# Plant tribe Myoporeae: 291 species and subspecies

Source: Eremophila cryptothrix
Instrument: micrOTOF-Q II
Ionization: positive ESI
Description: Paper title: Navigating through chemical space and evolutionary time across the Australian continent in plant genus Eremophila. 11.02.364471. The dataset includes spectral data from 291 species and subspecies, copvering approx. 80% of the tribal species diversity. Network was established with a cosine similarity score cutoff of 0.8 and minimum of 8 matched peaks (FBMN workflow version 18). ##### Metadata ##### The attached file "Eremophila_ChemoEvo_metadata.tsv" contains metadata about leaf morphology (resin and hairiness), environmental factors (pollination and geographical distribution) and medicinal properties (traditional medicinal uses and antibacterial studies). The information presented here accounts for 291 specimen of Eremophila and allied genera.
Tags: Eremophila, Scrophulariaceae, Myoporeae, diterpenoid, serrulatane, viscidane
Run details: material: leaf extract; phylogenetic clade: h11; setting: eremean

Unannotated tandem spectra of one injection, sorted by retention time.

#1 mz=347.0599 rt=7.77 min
Ion m/z, abundance
332.052, 100
314.041, 70
286.047, 54
333.053, 20
258.053, 19
315.044, 15
287.052, 12
331.044, 6
334.058, 3
95.083, 3
317.055, 3
297.041, 3
288.058, 3
316.054, 2
230.048, 2
259.060, 2
289.040, 2

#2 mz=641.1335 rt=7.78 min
Ion m/z, abundance
177.053, 100
303.052, 15
339.107, 13
178.058, 10
321.095, 5
117.019, 4
261.084, 3
145.029, 3
304.070, 3

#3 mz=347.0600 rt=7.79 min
Ion m/z, abundance
332.052, 100
314.042, 67
286.047, 53
333.059, 19
258.053, 16
315.045, 13
287.048, 10
331.041, 9
259.061, 4
303.050, 3
297.033, 3
317.071, 3

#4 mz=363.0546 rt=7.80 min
Ion m/z, abundance
345.060, 100
317.063, 34
346.063, 24
331.044, 21
137.023, 20
285.042, 20
287.055, 15
289.068, 10
313.030, 10
181.009, 10
303.043, 8
318.076, 8
150.029, 7
302.043, 7
304.060, 6
319.079, 6
95.089, 6
166.995, 5
347.058, 5
123.041, 5
255.040, 5
109.067, 5
240.060, 5
246.072, 5
224.090, 4
230.058, 4
243.022, 4
348.043, 4

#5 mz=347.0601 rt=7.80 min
Ion m/z, abundance
332.053, 100
314.041, 64
286.048, 56
333.056, 19
258.052, 19
315.044, 14
287.049, 10
331.050, 6
303.056, 3
297.045, 2
316.049, 2
334.053, 2
259.058, 2
137.026, 2

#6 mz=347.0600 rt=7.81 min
Ion m/z, abundance
332.052, 100
314.042, 64
286.046, 64
333.055, 18
258.051, 17
315.043, 12
287.047, 11
331.044, 7
137.023, 3
334.058, 3
259.057, 3
317.061, 2
303.049, 2
297.033, 2

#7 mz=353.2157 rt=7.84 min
Ion m/z, abundance
289.215, 100
271.204, 45
107.085, 39
135.117, 37
253.191, 37
149.132, 32
121.101, 30
81.069, 26
243.217, 26
95.085, 26
149.095, 26
171.118, 25
290.219, 25
133.100, 25
299.195, 25
173.139, 24
147.118, 22
111.078, 21
135.078, 21
109.101, 20
317.212, 20
145.097, 20
93.076, 20
175.150, 18
123.083, 18
119.085, 18
161.131, 17
163.115, 17

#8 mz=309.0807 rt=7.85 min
Ion m/z, abundance
163.038, 100
164.041, 11
145.028, 10
135.044, 7
83.049, 3
117.031, 2

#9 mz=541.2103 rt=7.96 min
Ion m/z, abundance
177.055, 100
195.065, 40
149.058, 33
167.106, 27
343.153, 22
149.092, 16
121.099, 16
178.058, 15
167.072, 10
325.141, 8
93.071, 6
196.069, 6
107.084, 5
344.166, 4
279.132, 4
123.114, 4
297.151, 4
175.037, 4
361.169, 4
139.111, 3
168.110, 3
307.133, 3
122.104, 3
121.066, 2
326.137, 2
150.062, 2
168.072, 2

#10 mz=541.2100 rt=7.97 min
Ion m/z, abundance
177.054, 100
195.065, 39
149.058, 31
167.106, 21
343.153, 16
121.101, 15
149.093, 14
178.057, 9
167.069, 9
325.148, 7
93.071, 6
121.064, 5
344.156, 5
196.069, 5
107.087, 4
297.143, 3
81.069, 3
75.042, 3
150.066, 2
168.107, 2
175.042, 2
179.062, 2
133.067, 2
326.131, 2
79.052, 2

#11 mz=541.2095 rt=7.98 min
Ion m/z, abundance
177.054, 100
195.065, 43
149.060, 26
343.152, 23
167.105, 23
121.101, 19
178.057, 13
149.094, 12
167.073, 8
325.141, 6
196.065, 5
344.157, 5
279.131, 5
93.068, 4
123.116, 4
107.085, 4
168.109, 4
159.044, 4
307.136, 4
361.161, 3
297.145, 3
121.064, 3
79.053, 3
139.110, 3
326.139, 2
175.040, 2
150.062, 2

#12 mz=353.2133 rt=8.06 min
Ion m/z, abundance
289.215, 100
317.208, 42
135.115, 42
105.071, 41
253.193, 40
271.205, 36
81.069, 33
95.086, 31
107.082, 30
145.099, 28
121.102, 27
93.070, 26
149.101, 24
147.117, 24
119.086, 24
290.219, 23
243.209, 23
109.101, 22
133.099, 21
185.133, 20
123.081, 20
299.196, 20
159.118, 19
165.126, 18
199.143, 18
149.133, 17
151.107, 16
281.192, 16

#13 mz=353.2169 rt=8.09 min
Ion m/z, abundance
289.213, 100
271.203, 74
149.094, 61
135.115, 57
253.197, 47
119.084, 46
95.084, 44
145.100, 43
107.084, 43
147.116, 42
159.114, 41
317.209, 37
105.069, 32
299.199, 32
161.132, 29
290.222, 28
133.104, 27
243.211, 27
131.087, 25
121.099, 25
187.144, 24
157.100, 23
189.121, 20
109.102, 19
123.112, 18
137.096, 18
163.146, 18
81.071, 17

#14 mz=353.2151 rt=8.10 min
Ion m/z, abundance
289.215, 100
135.116, 35
253.194, 33
109.100, 30
271.204, 30
121.101, 28
95.086, 28
133.101, 27
317.205, 26
147.118, 23
149.096, 22
107.086, 20
197.132, 19
299.203, 18
93.068, 18
171.117, 17
243.208, 16
95.048, 15
159.116, 15
131.086, 15
185.134, 14
215.136, 14
145.102, 14
187.150, 13
173.136, 13
290.215, 13
119.087, 13
105.073, 13

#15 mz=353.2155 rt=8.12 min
Ion m/z, abundance
289.214, 100
135.116, 48
95.086, 47
107.085, 40
145.101, 37
105.068, 36
109.099, 35
253.191, 34
271.210, 33
299.198, 32
121.101, 32
149.094, 29
211.148, 29
119.087, 28
81.068, 24
173.133, 23
135.079, 22
133.103, 22
147.116, 22
143.089, 19
161.131, 19
93.070, 18
317.210, 18
131.088, 17
187.149, 16
287.195, 16
95.052, 16
243.211, 16

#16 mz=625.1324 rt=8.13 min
Ion m/z, abundance
287.053, 100
177.055, 43
288.064, 17
382.237, 5
301.062, 5

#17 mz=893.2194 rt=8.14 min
Ion m/z, abundance
747.187, 100
423.107, 99
748.187, 33
325.094, 30
424.108, 16
749.199, 14
163.034, 10
585.164, 7
748.325, 7
480.123, 4
309.098, 4
421.086, 3
181.038, 3
425.162, 3

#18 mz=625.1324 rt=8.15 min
Ion m/z, abundance
287.054, 100
177.054, 37
288.054, 15
178.059, 10
321.100, 7
340.114, 7
339.115, 6
449.086, 5

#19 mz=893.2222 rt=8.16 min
Ion m/z, abundance
747.185, 100
423.108, 84
748.194, 32
325.094, 25
424.110, 22
163.038, 14
749.197, 9
326.093, 4
425.104, 4
424.188, 4
585.151, 4
746.188, 3
750.205, 3
421.146, 3
745.165, 3
826.798, 2
747.521, 2
586.169, 2
421.086, 2
586.234, 2
573.391, 2

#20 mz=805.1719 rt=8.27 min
Ion m/z, abundance
431.072, 100
643.149, 71
449.088, 63
625.135, 38
644.145, 34
432.078, 28
626.137, 18
450.103, 15
645.157, 13
627.129, 9
607.117, 7
177.052, 6
322.155, 5
428.984, 5
385.070, 5
175.034, 5
283.021, 5
609.093, 4

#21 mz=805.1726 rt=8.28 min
Ion m/z, abundance
431.076, 100
643.142, 83
449.080, 72
644.143, 43
625.132, 35
432.079, 32
626.141, 22
450.085, 16
177.053, 14
627.216, 14
627.129, 12
645.170, 12
103.073, 8
581.149, 7
326.121, 6
644.296, 6
467.468, 6
599.150, 5
346.194, 5
385.058, 5
433.091, 5

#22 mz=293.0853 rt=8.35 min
Ion m/z, abundance
147.043, 100
119.048, 14
148.048, 11
147.118, 4
111.044, 3

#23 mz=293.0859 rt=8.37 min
Ion m/z, abundance
147.044, 100
119.048, 14
148.046, 13

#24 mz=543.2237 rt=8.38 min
Ion m/z, abundance
177.055, 100
345.169, 59
169.123, 54
195.066, 21
149.058, 17
327.164, 15
178.058, 13
123.115, 13
187.134, 12
363.181, 12
346.176, 10
170.124, 7
328.164, 6
151.111, 6
364.179, 5
175.041, 5
167.071, 4
347.169, 3
179.066, 3
95.084, 3
321.090, 3
381.188, 3
121.064, 2
317.167, 2
93.067, 2
196.070, 2
150.063, 2
81.069, 2

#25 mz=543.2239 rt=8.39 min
Ion m/z, abundance
177.054, 100
345.168, 67
169.121, 52
149.061, 19
195.064, 17
327.158, 16
346.176, 14
178.057, 13
363.179, 13
123.115, 10
187.131, 9
167.067, 7
151.111, 7
170.126, 5
328.160, 5
81.067, 4
299.161, 4
175.038, 3
381.198, 3
347.179, 3
179.066, 3
364.196, 3
159.044, 2
309.155, 2
317.171, 2
95.085, 2

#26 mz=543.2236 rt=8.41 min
Ion m/z, abundance
177.054, 100
345.169, 47
169.122, 46
195.064, 16
327.157, 15
178.056, 13
346.173, 13
149.060, 13
187.130, 12
363.181, 11
123.120, 7
167.070, 7
327.212, 5
170.125, 5
364.185, 5
175.039, 4
159.044, 4
328.159, 3
151.112, 3
339.102, 3
81.068, 3
196.069, 3
179.064, 2
95.084, 2
150.062, 2

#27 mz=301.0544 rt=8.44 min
Ion m/z, abundance
286.050, 100
287.052, 25
131.086, 16
159.115, 15
123.117, 15
95.087, 13
93.069, 12
83.100, 12
119.085, 12
269.048, 11
67.052, 10
133.100, 10
285.191, 10
91.057, 10
107.085, 10
255.193, 10
157.118, 9
185.137, 9

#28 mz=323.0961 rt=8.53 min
Ion m/z, abundance
177.055, 100
145.027, 20
178.054, 11
95.084, 5
149.083, 5
81.068, 5
163.036, 4
117.032, 4
159.115, 4
137.061, 4
146.038, 3
231.057, 3
83.048, 3
145.100, 3
195.146, 3
185.122, 2
95.051, 2
132.086, 2
247.111, 2
111.052, 2
144.095, 2
205.121, 2
133.127, 2

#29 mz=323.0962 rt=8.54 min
Ion m/z, abundance
177.053, 100
145.029, 23
178.056, 10
117.032, 4
149.057, 4
83.049, 3
146.031, 3
163.035, 3
133.120, 3
99.041, 3
231.068, 3
135.037, 2
241.188, 2
95.087, 2
105.069, 2

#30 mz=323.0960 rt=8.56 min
Ion m/z, abundance
177.055, 100
145.027, 31
178.060, 13
117.032, 7
149.063, 5
83.050, 4
146.027, 4
137.059, 3
81.068, 3
97.065, 3
111.043, 3
95.083, 3
109.097, 2
159.114, 2
135.115, 2
105.071, 2
79.053, 2
203.145, 2
163.040, 2

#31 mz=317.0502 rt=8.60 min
Ion m/z, abundance
302.039, 100
93.069, 37
81.069, 35
303.049, 31
95.085, 29
109.103, 25
133.099, 24
105.070, 21
119.088, 17
161.119, 17
121.100, 17
131.084, 16
107.085, 16
135.113, 15
145.105, 13
175.146, 13
157.098, 11
274.061, 11
147.119, 11
67.052, 10
149.141, 9
173.131, 9
121.064, 9
197.127, 8
79.053, 8
301.208, 8
123.115, 8
185.134, 8

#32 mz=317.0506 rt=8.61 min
Ion m/z, abundance
302.042, 100
93.070, 31
119.083, 15
95.086, 15
121.104, 11
303.048, 11
81.069, 11
131.086, 9
133.100, 9
107.085, 8
161.129, 8
135.116, 7
105.069, 7
109.102, 7
69.070, 6
145.097, 6
159.117, 5
173.128, 5
157.102, 5
301.036, 4
274.056, 4
189.120, 4
304.062, 4
163.141, 4
203.158, 4
257.044, 4
243.226, 4
147.110, 3

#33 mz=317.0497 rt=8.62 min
Ion m/z, abundance
302.041, 100
93.070, 17
303.046, 15
95.084, 15
81.069, 10
107.089, 7
159.112, 6
301.039, 6
91.056, 5
119.085, 5
274.039, 5
79.053, 4
121.099, 4
147.116, 4
149.129, 4
133.105, 4
145.100, 4
199.143, 3
69.070, 3
109.098, 3
105.068, 3
131.085, 3
157.100, 2
95.048, 2
304.051, 2
173.128, 2
255.279, 2
175.144, 2

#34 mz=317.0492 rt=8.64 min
Ion m/z, abundance
302.042, 100
303.044, 18
93.069, 14
81.070, 9
119.081, 8
95.088, 4
105.071, 4
274.045, 4
133.103, 3
147.117, 3
135.124, 3
149.132, 3
107.086, 3
304.054, 3
145.106, 3
137.097, 3
109.098, 3
175.148, 2
301.033, 2
91.055, 2
161.132, 2
165.128, 2
171.115, 2
159.117, 2
204.043, 2
301.219, 2

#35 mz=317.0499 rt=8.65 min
Ion m/z, abundance
302.042, 100
303.044, 19
81.070, 8
95.085, 7
93.071, 5
107.086, 5
147.116, 5
119.086, 5
109.102, 4
121.101, 4
67.052, 3
105.070, 3
301.036, 3
91.053, 3
131.088, 3
123.116, 3
149.130, 3
145.101, 3
285.034, 3
79.054, 2
274.044, 2
153.019, 2
159.115, 2
228.036, 2
157.100, 2
111.077, 2
175.146, 2
304.038, 2

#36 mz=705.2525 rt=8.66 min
Ion m/z, abundance
163.038, 100
325.084, 24
177.053, 15
164.041, 13
345.177, 11
299.222, 8
669.236, 7
181.042, 6
493.197, 6
205.117, 6

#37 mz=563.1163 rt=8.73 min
Ion m/z, abundance
315.086, 100
316.090, 19
317.080, 7
254.067, 5
299.258, 4
313.058, 3

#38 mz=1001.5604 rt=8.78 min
Ion m/z, abundance
303.232, 100
321.242, 31
304.241, 18
322.246, 11
501.303, 11
483.296, 10
339.260, 9
465.279, 7
484.288, 7
325.110, 6
670.159, 6
123.067, 5
485.339, 5
301.210, 5
325.163, 5
267.228, 5
285.221, 5
466.312, 4

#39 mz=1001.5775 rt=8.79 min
Ion m/z, abundance
303.230, 100
321.240, 32
304.233, 17
483.290, 15
501.296, 10
339.246, 7
285.213, 7
343.133, 5
323.258, 5
325.108, 5
484.281, 5
465.287, 5
465.351, 4
163.147, 3
286.219, 3
305.241, 3
463.197, 3

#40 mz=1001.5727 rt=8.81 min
Ion m/z, abundance
303.234, 100
321.241, 29
304.233, 22
483.300, 10
339.254, 8
466.275, 6
322.225, 6
645.353, 6
305.238, 6
285.219, 6
991.349, 5
484.285, 5

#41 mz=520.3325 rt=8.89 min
Ion m/z, abundance
305.246, 100
306.247, 40
287.238, 22
323.245, 20
269.227, 12
259.237, 11
277.251, 11
79.052, 11
81.068, 8
213.175, 8
160.128, 7
303.242, 7
177.071, 6
95.083, 6
84.097, 6
249.186, 6
288.303, 6
123.114, 6
321.258, 6
260.246, 5
181.148, 5

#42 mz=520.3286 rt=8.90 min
Ion m/z, abundance
305.248, 100
306.250, 32
287.234, 24
269.227, 17
323.264, 13
123.119, 12
259.247, 10
288.240, 9
189.161, 8
95.081, 8
277.254, 7
81.068, 7
123.094, 7
177.155, 7
137.128, 6
85.036, 6
109.099, 5
69.067, 5
229.221, 5
277.301, 5
145.122, 5
141.089, 5
325.250, 5
153.087, 5

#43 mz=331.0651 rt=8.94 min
Ion m/z, abundance
316.056, 100
298.045, 83
270.053, 58
242.046, 28
133.102, 20
317.054, 12
86.091, 11
253.220, 11
256.920, 11
271.053, 11
159.147, 10
254.240, 10
301.042, 10
299.055, 10
315.071, 9
101.066, 9
107.048, 8
173.137, 8
243.058, 8
329.117, 8
301.210, 8
315.189, 8
125.062, 8
253.131, 8
287.186, 8

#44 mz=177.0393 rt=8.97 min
Ion m/z, abundance
77.038, 100
103.053, 81
91.054, 65
131.049, 47
93.070, 43
105.068, 39
79.053, 36
121.064, 22
132.056, 17
159.041, 16
105.046, 14
107.058, 11
104.058, 11
134.038, 10
89.031, 10
149.059, 9
95.047, 9
133.060, 9
94.073, 8
81.032, 7
89.062, 7
71.011, 7
117.045, 7
78.045, 7
81.076, 6
118.041, 6
160.045, 6
102.042, 6

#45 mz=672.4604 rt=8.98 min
Ion m/z, abundance
670.459, 100
670.548, 75
654.467, 74
332.283, 72

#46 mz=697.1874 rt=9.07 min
Ion m/z, abundance
177.054, 100
339.104, 30
178.059, 12
340.110, 7
147.046, 6
344.671, 6
293.123, 5
321.108, 5
145.057, 5
639.151, 5
280.163, 5

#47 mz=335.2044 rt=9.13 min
Ion m/z, abundance
133.099, 100
107.087, 66
93.069, 63
81.069, 61
95.085, 58
121.099, 49
145.102, 49
159.118, 45
105.069, 44
135.116, 43
109.099, 42
147.118, 40
119.085, 40
131.086, 39
149.133, 38
121.065, 34
161.130, 32
67.054, 32
199.146, 31
91.052, 29
173.133, 29
143.084, 28
123.117, 27
171.112, 27
197.128, 27
137.099, 27
253.195, 26
123.081, 23

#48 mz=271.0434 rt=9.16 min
Ion m/z, abundance
153.018, 100
119.051, 52
161.120, 30
149.023, 30
155.082, 28
225.193, 28
199.074, 25
129.071, 24

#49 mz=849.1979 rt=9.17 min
Ion m/z, abundance
703.167, 100
379.080, 66
704.170, 53
705.166, 20
380.120, 13
325.091, 13
163.038, 12
380.080, 12
705.260, 7
147.074, 6
309.086, 6
816.263, 6

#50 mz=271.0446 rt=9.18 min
Ion m/z, abundance
153.018, 100
199.072, 46
149.024, 27
119.046, 15
227.098, 12
91.060, 11
93.073, 10
67.023, 9
95.086, 9
227.066, 8
69.010, 8
173.125, 8
143.092, 8

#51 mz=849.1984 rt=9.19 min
Ion m/z, abundance
703.160, 100
379.081, 60
704.169, 48
380.079, 15
325.091, 12
705.172, 10
163.037, 9
703.491, 3
361.097, 3
147.097, 2
333.115, 2
541.102, 2
362.074, 2
326.150, 2
701.149, 2
